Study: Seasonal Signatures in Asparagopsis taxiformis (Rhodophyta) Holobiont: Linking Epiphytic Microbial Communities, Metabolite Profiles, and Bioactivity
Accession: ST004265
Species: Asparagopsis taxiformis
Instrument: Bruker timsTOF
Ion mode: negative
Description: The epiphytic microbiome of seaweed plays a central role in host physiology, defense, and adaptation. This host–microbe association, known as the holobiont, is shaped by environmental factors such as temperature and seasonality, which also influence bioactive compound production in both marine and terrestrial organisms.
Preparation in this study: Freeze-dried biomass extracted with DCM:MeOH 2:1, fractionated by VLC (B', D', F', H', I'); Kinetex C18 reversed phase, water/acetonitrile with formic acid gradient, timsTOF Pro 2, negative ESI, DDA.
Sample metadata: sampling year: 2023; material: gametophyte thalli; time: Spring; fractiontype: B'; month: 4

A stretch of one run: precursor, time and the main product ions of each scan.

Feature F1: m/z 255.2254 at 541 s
m_z 172.542, relInt 537;
m_z 238.039, relInt 527;
m_z 253.219, relInt 1000

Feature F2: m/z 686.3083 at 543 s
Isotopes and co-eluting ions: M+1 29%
m_z 126.905, relInt 1000;
m_z 313.291, relInt 76;
m_z 641.574, relInt 86

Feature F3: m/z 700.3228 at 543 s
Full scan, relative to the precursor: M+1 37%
m_z 126.905, relInt 1000;
m_z 312.291, relInt 403;
m_z 313.293, relInt 86;
m_z 436.260, relInt 126;
m_z 476.280, relInt 124;
m_z 496.283, relInt 265;
m_z 516.268, relInt 105;
m_z 641.572, relInt 508;
m_z 642.579, relInt 118

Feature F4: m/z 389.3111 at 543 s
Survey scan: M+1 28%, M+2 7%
m_z 329.290, relInt 1000

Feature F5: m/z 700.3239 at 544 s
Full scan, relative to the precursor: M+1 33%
m_z 126.905, relInt 1000;
m_z 285.000, relInt 89;
m_z 288.780, relInt 136;
m_z 312.292, relInt 943;
m_z 313.292, relInt 272;
m_z 426.279, relInt 100;
m_z 436.262, relInt 87;
m_z 456.270, relInt 259;
m_z 457.271, relInt 117;
m_z 466.795, relInt 87;
m_z 476.270, relInt 89;
m_z 496.277, relInt 113;
m_z 497.287, relInt 79;
m_z 516.281, relInt 123;
m_z 516.295, relInt 81;
m_z 517.297, relInt 108;
m_z 541.272, relInt 100;
m_z 641.573, relInt 684;
m_z 642.575, relInt 248

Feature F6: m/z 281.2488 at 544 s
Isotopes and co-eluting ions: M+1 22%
m_z 281.249, relInt 1000

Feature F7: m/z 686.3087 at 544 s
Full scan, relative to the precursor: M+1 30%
m_z 126.905, relInt 1000;
m_z 313.294, relInt 139

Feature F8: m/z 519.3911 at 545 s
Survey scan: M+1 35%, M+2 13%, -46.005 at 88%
m_z 473.387, relInt 1000

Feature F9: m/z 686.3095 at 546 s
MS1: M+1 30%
m_z 126.905, relInt 1000;
m_z 312.290, relInt 318;
m_z 313.298, relInt 120;
m_z 407.269, relInt 94;
m_z 641.573, relInt 137;
m_z 650.313, relInt 115

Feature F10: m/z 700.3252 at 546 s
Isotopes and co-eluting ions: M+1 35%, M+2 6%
m_z 126.905, relInt 898;
m_z 264.993, relInt 74;
m_z 312.290, relInt 1000;
m_z 313.293, relInt 167;
m_z 456.269, relInt 130;
m_z 457.265, relInt 70;
m_z 476.257, relInt 97;
m_z 476.277, relInt 76;
m_z 496.287, relInt 135;
m_z 516.290, relInt 116;
m_z 641.570, relInt 390;
m_z 642.571, relInt 179;
m_z 655.426, relInt 70

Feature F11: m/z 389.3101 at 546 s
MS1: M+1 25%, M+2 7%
m_z 329.283, relInt 1000

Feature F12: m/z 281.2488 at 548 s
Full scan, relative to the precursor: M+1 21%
m_z 188.164, relInt 6;
m_z 281.249, relInt 1000

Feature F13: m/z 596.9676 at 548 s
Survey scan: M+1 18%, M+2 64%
m_z 126.906, relInt 1000;
m_z 533.353, relInt 383;
m_z 534.352, relInt 232

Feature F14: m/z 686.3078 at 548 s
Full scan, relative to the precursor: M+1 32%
m_z 126.905, relInt 1000;
m_z 312.288, relInt 172;
m_z 641.576, relInt 111;
m_z 642.583, relInt 60

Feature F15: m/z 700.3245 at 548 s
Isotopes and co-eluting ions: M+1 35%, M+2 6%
m_z 126.905, relInt 796;
m_z 228.824, relInt 62;
m_z 281.245, relInt 68;
m_z 284.998, relInt 54;
m_z 312.292, relInt 1000;
m_z 313.295, relInt 215;
m_z 456.268, relInt 74;
m_z 476.275, relInt 71;
m_z 477.278, relInt 66;
m_z 496.281, relInt 125;
m_z 516.289, relInt 138;
m_z 517.291, relInt 66;
m_z 540.275, relInt 81;
m_z 641.572, relInt 126;
m_z 642.575, relInt 126;
m_z 655.422, relInt 595;
m_z 656.428, relInt 126;
m_z 656.448, relInt 98

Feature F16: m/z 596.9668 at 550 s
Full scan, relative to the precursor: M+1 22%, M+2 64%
m_z 126.905, relInt 1000

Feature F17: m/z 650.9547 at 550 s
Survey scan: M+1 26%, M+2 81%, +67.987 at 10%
m_z 126.905, relInt 1000;
m_z 594.969, relInt 151

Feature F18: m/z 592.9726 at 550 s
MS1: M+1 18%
m_z 126.905, relInt 1000;
m_z 161.099, relInt 391;
m_z 533.346, relInt 275;
m_z 533.351, relInt 275

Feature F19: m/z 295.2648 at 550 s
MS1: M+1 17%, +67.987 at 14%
m_z 295.254, relInt 306;
m_z 295.266, relInt 1000

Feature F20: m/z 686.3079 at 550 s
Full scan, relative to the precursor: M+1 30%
m_z 126.905, relInt 1000;
m_z 312.288, relInt 248;
m_z 641.572, relInt 242

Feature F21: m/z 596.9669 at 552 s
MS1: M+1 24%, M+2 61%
m_z 124.947, relInt 99;
m_z 126.904, relInt 1000;
m_z 533.363, relInt 123;
m_z 534.348, relInt 131

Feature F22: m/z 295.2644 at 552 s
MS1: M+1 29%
m_z 295.265, relInt 1000

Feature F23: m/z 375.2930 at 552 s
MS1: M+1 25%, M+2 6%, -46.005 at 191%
m_z 281.247, relInt 1000

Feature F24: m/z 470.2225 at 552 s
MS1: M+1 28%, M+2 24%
m_z 390.256, relInt 359;
m_z 391.256, relInt 156;
m_z 407.265, relInt 146;
m_z 408.268, relInt 811;
m_z 409.154, relInt 123;
m_z 409.264, relInt 1000;
m_z 410.269, relInt 299

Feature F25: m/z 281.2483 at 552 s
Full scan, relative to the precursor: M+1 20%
m_z 263.238, relInt 17;
m_z 281.249, relInt 1000

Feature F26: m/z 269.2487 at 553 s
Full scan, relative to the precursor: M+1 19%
m_z 225.224, relInt 138;
m_z 269.249, relInt 1000

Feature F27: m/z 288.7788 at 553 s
m_z 241.218, relInt 1000

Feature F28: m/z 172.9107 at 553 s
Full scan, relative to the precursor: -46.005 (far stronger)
m_z 154.948, relInt 1000

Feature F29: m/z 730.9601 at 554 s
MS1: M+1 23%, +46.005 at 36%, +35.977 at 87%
m_z 126.905, relInt 1000;
m_z 255.235, relInt 49

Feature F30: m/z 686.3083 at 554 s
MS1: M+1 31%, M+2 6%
m_z 126.905, relInt 1000;
m_z 141.054, relInt 85;
m_z 305.000, relInt 100;
m_z 312.292, relInt 113;
m_z 477.277, relInt 85;
m_z 496.282, relInt 85;
m_z 641.573, relInt 107
